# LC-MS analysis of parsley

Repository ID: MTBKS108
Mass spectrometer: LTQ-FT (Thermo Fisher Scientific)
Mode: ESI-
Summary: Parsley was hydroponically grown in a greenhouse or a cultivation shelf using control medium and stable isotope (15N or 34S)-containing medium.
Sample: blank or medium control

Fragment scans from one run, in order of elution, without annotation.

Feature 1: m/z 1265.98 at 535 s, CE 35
1175.63 (17), 1105.99 (100)

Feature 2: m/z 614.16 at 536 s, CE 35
596.30 (10), 595.66 (30), 584.34 (8), 557.47 (100), 534.20 (18), 523.82 (11)

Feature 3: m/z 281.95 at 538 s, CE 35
263.91 (13), 245.96 (17), 245.22 (3), 238.22 (4), 235.90 (100), 219.14 (2), 164.00 (3)

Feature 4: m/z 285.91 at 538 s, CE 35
285.94 (2), 267.89 (8), 241.91 (8), 239.90 (100)

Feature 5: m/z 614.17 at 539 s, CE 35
605.48 (19), 595.70 (4), 593.45 (13), 591.32 (96), 586.41 (5), 569.58 (38), 568.45 (10), 567.62 (100), 558.59 (6), 553.18 (9), 546.68 (10), 544.61 (38)

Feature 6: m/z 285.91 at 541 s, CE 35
241.85 (5), 239.93 (100)

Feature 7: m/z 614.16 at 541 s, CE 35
613.86 (27), 604.92 (74), 595.60 (13), 590.78 (30), 582.79 (18), 568.62 (18), 567.84 (100), 567.11 (7), 546.11 (31), 509.03 (14), 495.05 (10), 485.07 (23), 215.79 (30)

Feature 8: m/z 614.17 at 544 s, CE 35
605.46 (100), 595.99 (14), 568.29 (14), 566.22 (8), 551.72 (33), 507.99 (42), 495.86 (9), 457.23 (26), 456.52 (14), 347.15 (19)

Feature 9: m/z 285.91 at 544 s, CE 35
271.04 (3), 241.97 (5), 239.90 (100)

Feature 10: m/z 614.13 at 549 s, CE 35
596.75 (25), 590.95 (52), 569.73 (35), 567.83 (62), 525.70 (22), 506.29 (100), 311.12 (22)

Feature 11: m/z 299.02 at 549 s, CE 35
281.02 (3), 271.17 (3), 254.99 (5), 253.11 (100)

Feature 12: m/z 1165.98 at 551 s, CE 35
1166.24 (22), 1147.64 (10), 1146.18 (17), 1091.36 (6), 1037.46 (9), 1006.18 (100)

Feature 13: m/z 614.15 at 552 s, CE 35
595.99 (100), 591.16 (49), 569.89 (94), 568.16 (50), 544.22 (24), 528.81 (12), 523.67 (19), 467.78 (11), 420.11 (12), 325.19 (7), 303.14 (19)

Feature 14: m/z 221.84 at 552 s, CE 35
221.95 (23), 207.19 (20), 205.93 (20), 204.44 (3), 203.82 (100), 185.88 (10), 177.93 (46), 176.02 (8), 159.87 (10), 133.76 (7)

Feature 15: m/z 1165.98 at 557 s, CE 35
1006.07 (100), 893.27 (9), 805.99 (2)

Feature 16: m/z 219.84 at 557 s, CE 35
220.02 (3), 205.07 (37), 201.84 (100), 191.69 (3), 184.01 (6), 176.04 (18), 173.06 (3), 145.81 (3), 120.86 (2), 83.22 (5)

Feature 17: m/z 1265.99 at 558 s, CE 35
1106.33 (100)

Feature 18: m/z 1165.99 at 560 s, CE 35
1136.39 (11), 1121.77 (22), 1097.50 (35), 1006.60 (34), 1005.98 (100)

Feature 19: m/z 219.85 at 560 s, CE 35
219.83 (10), 204.73 (15), 201.79 (100), 190.98 (3), 183.85 (26), 175.81 (7), 174.19 (8), 172.96 (12), 151.60 (6), 148.10 (2), 145.84 (14), 135.03 (2)

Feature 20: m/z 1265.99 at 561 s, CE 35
1239.43 (30), 1105.87 (90), 1005.99 (100)

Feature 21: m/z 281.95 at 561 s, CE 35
282.21 (10), 263.83 (18), 253.68 (6), 253.01 (3), 245.85 (5), 241.03 (2), 239.82 (4), 237.75 (9), 235.91 (100), 214.14 (3), 193.87 (3)

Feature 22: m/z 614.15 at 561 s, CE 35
596.69 (15), 595.90 (24), 591.98 (52), 570.28 (23), 569.21 (100), 567.81 (98), 551.98 (18), 541.94 (8), 524.10 (23)

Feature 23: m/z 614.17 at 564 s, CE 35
596.22 (85), 592.56 (54), 568.42 (58), 567.53 (88), 530.84 (100), 525.96 (87)

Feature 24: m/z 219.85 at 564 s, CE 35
219.81 (6), 204.98 (57), 204.33 (11), 201.79 (100), 201.10 (4), 191.01 (20), 189.94 (3), 183.79 (2), 182.00 (2), 175.91 (14), 173.95 (5), 173.11 (19), 130.97 (3)

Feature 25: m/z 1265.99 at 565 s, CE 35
1106.22 (100), 1006.08 (29)

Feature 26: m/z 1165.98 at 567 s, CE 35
1135.51 (50), 1006.03 (100), 906.61 (7)

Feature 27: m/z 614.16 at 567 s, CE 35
598.55 (23), 596.83 (26), 586.41 (44), 570.68 (42), 569.63 (100), 551.92 (32), 467.58 (20)

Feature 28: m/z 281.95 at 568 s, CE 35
263.92 (14), 245.97 (4), 238.06 (6), 235.97 (100), 235.27 (6), 181.93 (2)

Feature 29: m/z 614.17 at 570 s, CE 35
596.77 (30), 593.87 (6), 583.85 (100), 570.63 (19), 569.56 (7), 567.64 (15), 546.98 (14), 527.67 (24), 526.13 (12)

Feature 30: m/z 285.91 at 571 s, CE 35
267.21 (4), 265.21 (2), 241.99 (7), 239.94 (100), 198.03 (2)
